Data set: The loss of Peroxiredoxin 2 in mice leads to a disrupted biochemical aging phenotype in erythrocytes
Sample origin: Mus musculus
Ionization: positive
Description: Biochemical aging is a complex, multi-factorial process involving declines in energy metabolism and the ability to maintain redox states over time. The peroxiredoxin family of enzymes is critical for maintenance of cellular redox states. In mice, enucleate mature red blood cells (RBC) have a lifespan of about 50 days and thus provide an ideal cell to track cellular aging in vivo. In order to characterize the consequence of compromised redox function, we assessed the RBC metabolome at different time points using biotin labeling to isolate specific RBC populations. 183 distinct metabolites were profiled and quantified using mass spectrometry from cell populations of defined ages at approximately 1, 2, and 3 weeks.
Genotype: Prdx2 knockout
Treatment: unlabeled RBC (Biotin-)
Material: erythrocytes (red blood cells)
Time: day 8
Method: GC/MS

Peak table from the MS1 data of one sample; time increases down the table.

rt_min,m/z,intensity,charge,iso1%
16.05,133.1,3.0e5,-,-
16.05,324.4,7.9e4,-,-
16.05,118.6,7.9e4,-,-
16.05,114.9,7.8e4,-,-
16.06,78.2,7.6e4,-,-
16.06,339.9,9.3e4,-,-
16.06,431.2,8.6e4,-,-
16.07,280.3,2.2e5,-,-
16.07,196.8,7.9e4,-,-
16.07,340.6,2.8e5,-,-
16.07,415.1,1.2e5,-,-
16.07,253.1,1.1e5,-,-
16.07,339.2,6.7e4,-,-
16.07,72.1,1.6e5,-,-
16.08,344.2,7.5e4,-,-
16.08,223.1,7.1e4,-,-
16.08,194.1,9.5e4,-,-
16.08,132.1,8.2e4,-,-
16.08,328.3,6.7e4,-,-
16.09,197.3,1.2e5,-,-
16.09,71.1,8.5e4,-,-
16.09,356.2,1.2e5,-,-
16.10,239.0,9.4e4,-,-
16.10,329.0,7.9e4,-,-
16.10,97.4,6.8e4,-,-
16.10,132.5,6.7e4,-,-
16.10,191.7,8.0e4,-,-
16.10,237.1,6.8e4,-,-
16.10,295.8,7.3e4,-,-
16.10,475.3,7.1e4,-,-
16.10,77.1,6.7e4,-,-
16.11,428.6,1.0e5,-,-
16.11,279.1,9.5e4,-,-
16.11,253.4,8.3e4,-,-
16.11,145.8,7.9e4,-,-
16.11,189.2,6.8e4,-,-
16.11,177.1,1.9e5,-,-
16.11,219.1,9.2e4,-,-
16.12,339.1,7.6e4,-,-
16.12,267.1,2.7e5,-,-
16.12,203.9,9.8e4,-,-
16.12,354.7,9.3e4,-,-
16.12,145.2,7.1e4,-,-
16.12,313.0,6.8e4,-,-
16.13,222.2,9.5e4,-,-
16.13,131.7,7.6e4,-,-
16.13,72.4,3.1e5,-,-
16.13,340.1,1.1e5,-,-
16.13,102.9,1.0e5,-,-
16.13,57.2,6.8e4,-,-
16.13,91.2,7.1e4,-,-
16.14,401.1,1.1e5,-,-
16.14,190.2,8.6e4,-,-
16.14,72.0,1.5e5,-,-
16.14,428.4,7.0e4,-,-
16.14,400.0,6.7e4,-,-
16.15,179.0,1.2e5,-,-
16.15,210.1,1.1e5,-,-
16.15,253.0,9.9e4,-,-
16.15,96.9,1.0e5,-,-
16.15,131.1,8.4e4,-,-
16.15,204.3,7.6e4,-,-
16.16,105.0,7.4e4,-,-
16.16,121.1,7.4e4,-,-
16.17,340.2,1.2e5,-,-
16.17,324.5,1.0e5,-,-
16.18,339.8,7.1e4,-,-
16.18,399.1,1.1e5,-,-
16.18,71.7,7.3e4,-,-
16.18,146.6,1.8e5,-,-
16.18,269.1,1.0e5,1,30
16.19,102.9,7.3e4,-,-
16.19,295.1,6.8e4,-,-
16.19,145.2,8.1e4,-,-
16.19,329.0,7.8e4,-,-
16.20,179.0,8.6e4,-,-
16.20,189.3,7.3e4,-,-
16.20,326.1,1.6e5,-,-
16.20,89.1,7.2e4,-,-
16.20,134.2,6.7e4,-,-
16.21,149.1,1.4e5,-,-
16.21,59.1,1.3e5,-,-
16.21,414.8,8.8e4,-,-
16.21,176.4,7.9e4,-,-
16.22,205.5,1.6e5,-,-
16.22,135.1,1.6e5,-,-
16.22,149.3,7.4e4,-,-
16.23,179.2,8.2e4,-,-
16.23,119.0,1.5e5,-,-
16.23,279.8,1.1e5,-,-
16.23,145.8,9.3e4,-,-
16.23,400.9,8.5e4,-,-
16.23,223.2,7.5e4,-,-
16.23,204.3,9.5e4,-,-
16.23,71.9,8.7e4,-,-
16.24,190.2,8.4e4,-,-
16.24,163.0,1.1e5,-,-
16.24,239.0,8.5e4,-,-
16.25,203.0,8.0e4,-,-
16.25,204.7,1.4e5,-,-
16.25,339.8,8.9e4,-,-
16.25,178.2,7.9e4,-,-
16.25,220.2,7.2e4,-,-
16.25,340.3,1.4e5,-,-
16.25,194.1,1.3e5,-,-
16.26,205.1,2.2e5,-,-
16.26,203.9,7.4e4,-,-
16.26,430.1,1.3e5,-,-
16.27,134.8,1.1e5,-,-
16.27,223.1,6.8e4,-,-
16.27,269.1,9.6e4,-,-
16.27,344.0,8.6e4,-,-
16.27,415.0,1.3e5,-,-
16.27,313.1,9.5e4,-,-
16.27,357.2,7.4e4,-,-
16.28,118.5,7.7e4,-,-
16.28,284.1,7.1e4,-,-
16.28,130.8,9.0e4,-,-
16.28,189.2,8.6e4,-,-
16.29,58.8,8.3e4,-,-
16.29,339.6,8.2e4,-,-
16.29,315.0,7.3e4,-,-
16.29,222.9,7.0e4,-,-
16.30,326.1,1.4e5,-,-
16.30,105.1,8.9e4,-,-
16.30,134.7,1.1e5,-,-
16.30,219.1,1.1e5,-,-
16.31,265.1,2.1e5,-,-
16.31,190.2,1.1e5,-,-
16.31,75.1,2.1e5,-,-
16.31,146.2,1.9e5,-,-
16.31,339.0,9.8e4,-,-
16.31,279.9,8.6e4,-,-
16.31,71.4,7.4e4,-,-
16.32,295.2,9.4e4,-,-
16.32,179.2,7.0e4,-,-
16.32,430.4,1.2e5,-,-
16.32,165.0,7.4e4,-,-
16.33,340.4,1.5e5,-,-
16.33,204.3,9.0e4,-,-
16.33,103.1,7.0e4,-,-
16.34,248.9,1.0e5,-,-
16.34,134.1,9.3e4,-,-
16.35,328.0,1.1e5,-,-
16.35,280.4,1.3e5,-,-
16.37,266.2,1.3e5,-,-
16.37,97.2,7.7e4,-,-
16.37,178.1,7.6e4,-,-
16.37,59.1,1.3e5,-,-
16.37,146.1,1.1e5,-,-
16.37,415.4,9.2e4,-,-
16.37,431.2,7.6e4,-,-
16.38,428.6,1.1e5,-,-
16.38,248.8,1.1e5,-,-
16.38,295.0,8.3e4,-,-
16.38,131.1,6.9e4,-,-
16.38,429.1,2.6e5,-,-
16.39,88.6,6.7e4,-,-
16.39,280.4,3.2e5,-,-
16.39,204.1,8.9e4,-,-
16.40,250.9,1.4e5,-,-
16.40,339.3,8.3e4,-,-
16.40,265.8,8.3e4,-,-
16.40,121.0,7.3e4,-,-
16.40,310.3,1.7e5,-,-
16.40,128.9,1.1e5,-,-
16.40,401.1,9.8e4,-,-
16.40,155.2,6.9e4,-,-
16.40,312.3,3.3e5,1,28
16.40,129.2,1.6e5,-,-
16.40,55.1,9.8e4,-,-
16.40,57.1,9.1e4,-,-
16.40,132.2,8.2e4,-,-
16.40,104.0,7.0e4,-,-
16.40,278.9,6.7e4,-,-
16.41,252.3,6.8e4,-,-
16.41,205.8,2.4e5,-,-
16.41,354.6,7.9e4,-,-
16.41,117.3,7.0e4,-,-
16.42,119.1,1.1e5,-,-
16.42,399.1,7.3e4,-,-
16.42,338.9,7.2e4,-,-
16.42,190.7,2.5e5,-,-
16.42,195.0,8.5e4,-,-
16.43,268.1,1.2e5,-,-
16.43,222.1,1.1e5,-,-
16.44,266.2,9.4e4,-,-
16.44,269.4,7.1e4,-,-
16.44,339.4,6.8e4,-,-
16.44,431.2,6.7e4,-,-
16.45,280.0,1.5e5,-,-
16.45,96.9,9.0e4,-,-
16.45,134.1,7.6e4,-,-
16.45,177.1,1.9e5,-,-
16.45,71.7,7.7e4,-,-
16.45,220.5,1.4e5,-,-
16.45,489.2,7.1e4,-,-
16.45,219.3,7.0e4,-,-
16.46,190.1,8.3e4,-,-
16.46,132.3,7.3e4,-,-
16.46,353.3,7.2e4,-,-
16.47,66.1,7.4e4,-,-
16.47,253.1,1.4e5,-,-
16.47,356.1,1.1e5,-,-
16.47,415.5,9.8e4,-,-
16.47,269.0,8.5e4,-,-
16.47,77.1,7.0e4,-,-
16.47,279.2,7.2e4,-,-
16.48,354.2,6.7e4,-,-
16.48,324.3,8.4e4,-,-
16.48,431.0,7.0e4,-,-
16.48,197.3,6.8e4,-,-
16.49,295.1,1.3e5,-,-
16.49,210.1,1.2e5,-,-
16.49,250.2,7.3e4,-,-
16.49,116.8,6.8e4,-,-
16.49,249.1,1.2e5,-,-
16.49,117.1,1.0e5,-,-
16.49,189.2,8.4e4,-,-
16.50,311.0,6.7e4,-,-
16.50,264.4,6.7e4,-,-
16.50,489.4,7.3e4,-,-
16.50,293.0,6.8e4,-,-
16.50,239.1,7.6e4,-,-
16.51,180.1,6.9e4,-,-
16.51,251.1,1.1e5,-,-
16.52,280.6,3.0e5,-,-
16.52,165.1,7.0e4,-,-
16.53,133.2,2.2e5,-,-
16.53,279.7,9.8e4,-,-
16.53,146.3,1.2e5,-,-
16.53,179.1,1.1e5,-,-
16.54,134.1,8.9e4,-,-
16.54,72.2,2.6e5,-,-
16.55,71.1,8.0e4,-,-
16.55,239.1,7.8e4,-,-
16.55,269.1,7.7e4,1,31
16.55,95.2,7.6e4,-,-
16.56,354.9,2.5e5,-,-
16.56,324.3,7.0e4,-,-
16.56,327.8,9.4e4,-,-
16.56,131.1,8.7e4,-,-
16.56,219.1,8.7e4,-,-
16.57,162.2,7.9e4,-,-
16.57,91.1,7.9e4,-,-
16.57,222.1,7.3e4,-,-
16.57,329.1,6.7e4,-,-
16.57,431.4,1.2e5,-,-
16.57,280.1,1.2e5,-,-
16.57,414.7,7.0e4,-,-
16.57,204.5,1.0e5,-,-
16.57,105.1,9.7e4,-,-
16.57,176.1,7.7e4,-,-
16.58,72.4,3.2e5,-,-
16.58,190.4,1.5e5,-,-
16.58,197.1,1.1e5,-,-
16.58,428.6,1.1e5,-,-
16.58,279.2,9.7e4,-,-
16.58,326.4,1.3e5,-,-
16.58,311.0,6.9e4,-,-
16.59,293.0,8.1e4,-,-
16.59,145.2,7.5e4,-,-
16.59,280.4,3.1e5,-,-
16.59,249.1,1.3e5,-,-
16.59,71.8,1.3e5,-,-
16.59,163.1,9.2e4,-,-
16.60,220.5,7.4e4,-,-
16.60,339.7,8.6e4,-,-
16.61,415.1,1.3e5,-,-
16.61,279.8,9.9e4,-,-
16.61,203.2,8.8e4,-,-
16.61,503.3,6.6e4,-,-
16.61,430.9,7.7e4,-,-
16.62,401.1,1.1e5,-,-
16.62,284.1,9.5e4,-,-
16.62,130.8,8.2e4,-,-
16.62,356.7,6.7e4,-,-
16.62,269.1,8.1e4,-,-
16.62,175.5,7.0e4,-,-
16.63,96.0,3.1e5,-,-
16.63,294.9,7.3e4,-,-
16.64,220.8,1.3e5,-,-
16.64,132.5,9.5e4,-,-
16.64,165.0,8.1e4,-,-
16.64,89.1,7.4e4,-,-
16.64,325.0,3.0e5,-,-
16.64,210.1,9.8e4,-,-
16.65,253.1,1.3e5,-,-
16.65,414.9,1.5e5,-,-
16.65,195.1,1.1e5,-,-
16.65,248.8,9.1e4,-,-
16.65,266.2,9.0e4,-,-
16.65,55.1,7.9e4,-,-
16.65,220.3,7.8e4,-,-
16.66,96.9,7.0e4,-,-
16.67,340.3,1.8e5,-,-
16.67,103.0,7.9e4,-,-
16.67,95.4,7.8e4,-,-
16.68,354.6,8.8e4,-,-
16.68,488.9,8.2e4,-,-
16.68,279.4,7.7e4,-,-
16.68,428.2,7.0e4,-,-
16.68,295.2,9.3e4,-,-
16.69,176.8,8.3e4,-,-
16.69,132.2,9.6e4,-,-
16.69,278.5,7.1e4,-,-
16.70,324.6,1.6e5,-,-
16.70,149.1,1.2e5,-,-
16.70,279.2,8.9e4,-,-
16.70,430.9,7.1e4,-,-
16.70,148.1,1.7e5,-,-
16.71,119.1,1.3e5,-,-
16.71,416.1,7.7e4,-,-
16.71,265.1,1.9e5,-,-
16.71,294.8,8.7e4,-,-
16.71,115.1,7.9e4,-,-
16.71,145.2,6.9e4,-,-
16.72,223.1,8.8e4,-,-
16.72,179.1,8.8e4,-,-
16.72,96.9,8.6e4,-,-
16.72,59.1,1.3e5,-,-
16.73,279.4,1.1e5,-,-
16.73,338.9,6.8e4,-,-
16.73,131.3,7.1e4,-,-
16.73,145.8,9.9e4,-,-
16.74,268.1,1.0e5,-,-
16.74,264.0,7.9e4,-,-
16.74,295.1,7.9e4,-,-
16.74,280.2,1.5e5,-,-
16.75,251.1,1.3e5,-,-
16.75,204.5,1.1e5,-,-
16.75,324.1,8.0e4,-,-
16.75,239.0,8.3e4,-,-
16.75,279.3,7.9e4,-,-
16.76,119.5,8.0e4,-,-
16.76,266.5,1.4e5,-,-
16.76,196.7,8.6e4,-,-
16.77,357.1,7.6e4,-,-
16.77,219.2,8.3e4,-,-
16.78,205.6,2.2e5,-,-
16.78,189.1,6.7e4,-,-
16.78,431.2,1.1e5,-,-
16.78,340.0,9.9e4,-,-
16.78,375.1,6.9e4,1,32
16.79,220.0,7.3e4,-,-
16.79,190.3,1.1e5,-,-
16.79,503.1,6.8e4,-,-
16.80,194.2,1.0e5,-,-
16.80,95.2,7.9e4,-,-
16.80,284.1,7.8e4,-,-
16.80,278.6,7.0e4,-,-
16.80,131.0,7.0e4,-,-
16.80,399.1,6.6e4,-,-
16.80,328.9,8.2e4,-,-
16.80,178.0,7.2e4,-,-
16.81,204.6,1.4e5,-,-
16.81,118.7,9.6e4,-,-
16.81,103.1,7.3e4,-,-
16.81,144.9,7.3e4,-,-
16.81,279.6,9.7e4,-,-
16.82,132.5,1.2e5,-,-
16.82,280.3,1.7e5,-,-
16.82,339.1,8.1e4,-,-
16.82,489.1,6.7e4,-,-
16.83,401.0,1.1e5,-,-
16.83,269.3,9.0e4,-,-
16.83,203.5,8.5e4,-,-
16.84,264.1,7.8e4,-,-
16.84,95.6,1.8e5,-,-
16.84,96.6,9.1e4,-,-
16.84,238.9,6.9e4,-,-
16.85,343.1,2.2e5,-,-
16.85,280.1,1.6e5,-,-
16.85,417.0,1.0e5,-,-
16.85,121.1,7.9e4,-,-
16.85,357.1,7.6e4,-,-
16.85,131.2,8.1e4,-,-
16.86,248.8,1.6e5,-,-
16.86,328.0,1.2e5,-,-
16.86,266.1,1.1e5,-,-
16.86,117.1,8.2e4,-,-
16.86,115.0,6.9e4,-,-
16.86,219.1,1.1e5,-,-
16.86,195.1,1.0e5,-,-
16.86,429.9,9.5e4,-,-
16.86,252.4,7.1e4,-,-
16.87,71.7,1.6e5,-,-
16.87,278.3,8.4e4,-,-
16.87,344.1,7.5e4,-,-
16.87,313.2,8.4e4,-,-
16.87,205.6,1.7e5,-,-
16.87,387.1,6.6e4,-,-
16.88,354.7,1.4e5,-,-
16.88,399.0,8.0e4,-,-
16.88,295.0,7.2e4,-,-
16.88,203.1,8.3e4,-,-
16.88,503.2,6.8e4,1,43
16.89,325.0,2.7e5,-,-
16.89,132.2,9.1e4,-,-
16.90,339.9,9.1e4,-,-
